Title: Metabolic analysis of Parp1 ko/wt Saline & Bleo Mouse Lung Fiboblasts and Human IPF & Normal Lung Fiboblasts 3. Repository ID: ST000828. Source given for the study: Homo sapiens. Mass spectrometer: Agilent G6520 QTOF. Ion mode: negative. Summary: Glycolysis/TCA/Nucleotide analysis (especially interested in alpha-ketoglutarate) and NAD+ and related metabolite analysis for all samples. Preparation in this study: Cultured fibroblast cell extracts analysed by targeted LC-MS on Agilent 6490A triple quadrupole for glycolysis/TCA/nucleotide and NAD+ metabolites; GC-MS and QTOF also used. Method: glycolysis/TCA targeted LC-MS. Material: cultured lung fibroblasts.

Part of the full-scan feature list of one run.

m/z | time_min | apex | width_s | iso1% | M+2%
263.053 | 0.26 | 1.1e3 | 21 | - | -
263.050 | 0.53 | 1.1e3 | 8 | - | -
263.053 | 0.66 | 1.1e3 | 10 | - | -
285.098 | 0.75 | 2.3e3 | 8 | 24 | -
115.076 | 0.79 | 1.3e3 | 22 | - | -
194.904 | 0.81 | 1.0e3 | 47 | - | -
312.906 | 0.93 | 1.1e3 | 5 | - | -
249.033 | 0.96 | 4.0e3 | 58 | - | -
208.933 | 1.03 | 3.8e3 | 61 | - | -
996.010 | 1.11 | 2.1e5 | 6 | - | -
805.984 | 1.11 | 1.4e5 | 4 | 16 | 2
1040.038 | 1.11 | 1.4e5 | 4 | 25 | 5
727.991 | 1.11 | 2.1e4 | 5 | 16 | -
120.038 | 1.11 | 2.0e4 | 6 | - | -
939.999 | 1.11 | 1.2e4 | 5 | 20 | -
261.059 | 1.11 | 1.1e4 | 4 | 11 | -
998.015 | 1.11 | 9.3e3 | 5 | 13 | -
896.015 | 1.11 | 7.1e3 | 5 | 22 | -
827.985 | 1.11 | 6.9e3 | 5 | 15 | -
581.955 | 1.11 | 4.2e3 | 9 | 11 | -
151.053 | 1.11 | 3.2e3 | 4 | - | -
715.971 | 1.11 | 2.3e3 | 7 | - | -
935.966 | 1.11 | 2.2e3 | 4 | - | -
978.977 | 1.11 | 2.0e3 | 6 | - | -
1176.233 | 1.11 | 1.9e3 | 4 | 35 | -
693.971 | 1.11 | 1.6e3 | 16 | - | -
1062.016 | 1.11 | 1.6e3 | 6 | - | -
969.000 | 1.11 | 1.5e3 | 8 | - | -
1008.006 | 1.11 | 1.5e3 | 25 | - | -
387.016 | 1.11 | 1.5e3 | 6 | - | -
305.017 | 1.11 | 1.5e3 | 6 | - | -
603.956 | 1.11 | 1.3e3 | 6 | - | -
121.035 | 1.11 | 1.2e3 | 13 | - | -
347.010 | 1.11 | 1.2e3 | 4 | - | -
357.930 | 1.11 | 1.2e3 | 23 | - | -
481.964 | 1.11 | 1.1e3 | 10 | - | -
345.011 | 1.11 | 1.0e3 | 8 | - | -
284.267 | 1.13 | 1.6e3 | 63 | - | -
253.217 | 1.13 | 1.3e3 | 22 | - | -
258.920 | 1.19 | 1.8e3 | 39 | - | -
210.930 | 1.21 | 1.4e3 | 19 | - | -
239.059 | 1.24 | 1.3e3 | 19 | - | -
227.201 | 1.26 | 1.3e3 | 86 | - | -
232.922 | 1.29 | 1.2e3 | 10 | - | -
435.082 | 1.29 | 1.2e3 | 46 | - | -
330.920 | 1.37 | 1.1e3 | 22 | - | -
176.988 | 1.41 | 1.2e3 | 24 | - | -
281.250 | 1.47 | 1.3e3 | 10 | 28 | -
239.057 | 1.47 | 1.2e3 | 14 | - | -
263.052 | 1.51 | 1.3e3 | 39 | - | -
248.042 | 1.52 | 1.4e3 | 40 | - | -
208.071 | 1.57 | 1.3e3 | 35 | - | -
285.100 | 1.59 | 3.0e3 | 107 | - | -
235.180 | 1.59 | 1.0e3 | 63 | - | -
115.075 | 1.62 | 1.8e3 | 50 | - | -
402.312 | 1.67 | 4.3e3 | 8 | - | -
404.306 | 1.67 | 1.8e3 | 22 | - | -
409.309 | 1.69 | 1.3e3 | 8 | - | -
437.301 | 1.69 | 1.2e3 | 41 | - | -
193.053 | 1.72 | 2.0e3 | 94 | - | -
232.924 | 1.74 | 1.2e3 | 20 | - | -
248.042 | 1.76 | 1.3e3 | 13 | - | -
274.051 | 1.76 | 1.1e3 | 15 | - | -
210.931 | 1.79 | 1.7e3 | 16 | - | -
176.044 | 1.79 | 1.6e3 | 74 | - | -
345.088 | 1.79 | 1.1e3 | 11 | - | -
249.035 | 1.81 | 4.3e3 | 32 | - | -
404.309 | 1.86 | 1.9e3 | 36 | - | -
1031.013 | 1.86 | 1.4e3 | 35 | - | -
403.314 | 1.87 | 1.2e3 | 27 | - | -
208.933 | 1.91 | 2.9e3 | 11 | - | -
571.495 | 1.94 | 1.9e3 | 26 | - | -
627.557 | 1.94 | 1.4e3 | 28 | 44 | -
601.526 | 1.94 | 1.3e3 | 22 | - | -
599.527 | 1.99 | 3.1e3 | 27 | 46 | -
1062.016 | 2.02 | 1.8e3 | 27 | - | -
418.324 | 2.09 | 1.1e3 | 15 | - | -
253.089 | 2.10 | 1.7e3 | 32 | 26 | -
284.266 | 2.10 | 1.5e3 | 36 | - | -
205.159 | 2.10 | 1.4e3 | 25 | - | -
426.357 | 2.12 | 9.7e3 | 34 | 29 | 11
59.014 | 2.12 | 4.3e3 | 47 | - | -
461.345 | 2.12 | 1.2e3 | 36 | - | -
417.320 | 2.15 | 4.4e3 | 33 | - | -
242.176 | 2.15 | 3.9e3 | 36 | - | -
336.326 | 2.19 | 1.1e4 | 20 | 29 | -
366.336 | 2.19 | 2.9e3 | 21 | 32 | -
418.321 | 2.25 | 1.2e3 | 31 | - | -
299.037 | 2.29 | 1.7e3 | 17 | 29 | -
149.009 | 2.32 | 7.4e3 | 19 | - | -
91.022 | 2.32 | 6.5e3 | 21 | 8 | -
623.571 | 2.32 | 1.2e3 | 34 | - | -
150.008 | 2.32 | 1.1e3 | 9 | - | -
313.077 | 2.34 | 2.9e4 | 21 | 31 | 20
165.040 | 2.35 | 3.5e4 | 20 | 16 | 9
297.046 | 2.35 | 8.5e3 | 21 | 32 | 25
371.064 | 2.35 | 2.4e3 | 22 | 35 | 25
239.059 | 2.37 | 4.5e4 | 21 | 23 | 14
223.027 | 2.37 | 3.2e4 | 21 | 23 | 13
176.988 | 2.39 | 1.2e3 | 32 | - | -
